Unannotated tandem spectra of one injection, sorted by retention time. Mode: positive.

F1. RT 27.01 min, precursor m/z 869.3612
mz_array = [595.254,869.363];
intensity_array = [6.6,100.0];

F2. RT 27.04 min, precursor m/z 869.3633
mz_array = [446.208,460.224,533.253,593.273,595.254,869.363];
intensity_array = [4.9,7.0,5.1,6.2,10.8,100.0];

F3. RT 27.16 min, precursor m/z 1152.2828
mz_array = [73.046,1152.282];
intensity_array = [1.3,100.0];

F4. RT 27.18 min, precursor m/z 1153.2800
mz_array = [1151.281,1153.280];
intensity_array = [68.2,100.0];

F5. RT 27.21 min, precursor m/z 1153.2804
mz_array = [1151.280,1153.279];
intensity_array = [69.8,100.0];

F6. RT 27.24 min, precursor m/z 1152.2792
mz_array = [73.047,1152.282];
intensity_array = [0.7,100.0];

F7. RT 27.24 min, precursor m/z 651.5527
mz_array = [649.450,651.553];
intensity_array = [3.6,100.0];

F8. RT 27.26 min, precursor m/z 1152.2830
mz_array = [267.000,1152.281];
intensity_array = [0.8,100.0];

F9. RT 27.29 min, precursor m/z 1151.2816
mz_array = [73.047,281.051,355.069,357.069,1151.280];
intensity_array = [2.3,1.1,1.6,1.1,100.0];

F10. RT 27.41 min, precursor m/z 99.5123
mz_array = [55.934,57.935,59.930,72.937,77.999,78.999,79.997,81.938,82.997,83.997,87.004,88.004,89.002,96.009,97.010,98.007];
intensity_array = [12.2,17.6,15.4,42.2,34.3,21.3,11.0,20.9,18.7,6.8,100.0,39.3,21.6,13.7,35.2,20.4];

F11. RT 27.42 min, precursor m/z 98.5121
mz_array = [55.934,57.935,59.930,68.994,72.937,74.938,77.001,77.999,78.999,81.938,82.997,83.996,86.006,87.004,88.004,89.002,90.948,96.009,97.000,97.010];
intensity_array = [8.2,13.9,3.8,5.3,42.3,4.0,2.9,33.4,11.1,23.0,18.5,4.3,3.8,100.0,25.5,6.7,3.6,17.9,5.3,19.8];

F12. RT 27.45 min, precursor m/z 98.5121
mz_array = [55.934,57.935,68.994,72.937,77.999,78.999,79.996,81.937,82.996,83.997,86.006,87.004,88.004,89.002,90.948,96.009,97.000,97.010];
intensity_array = [8.9,4.8,5.3,39.9,41.0,8.4,2.7,19.3,19.0,3.1,7.0,100.0,13.0,2.5,2.2,13.5,2.7,8.9];

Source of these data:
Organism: Pseudo-nitzschia multistriata
Mass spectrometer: Bruker Daltonics maXis series
Study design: The marine diatom Pseudo-nitzschia multistriata was studied during sexual reproduction. Vegetative monocultures of two opposite mating types were compared with mixed cultures (cross) at three harvest times. Cell extracts were profiled by untargeted LC-MS/MS.
Material: cell pellet endo-metabolites
Medium: artificial sea water
Title: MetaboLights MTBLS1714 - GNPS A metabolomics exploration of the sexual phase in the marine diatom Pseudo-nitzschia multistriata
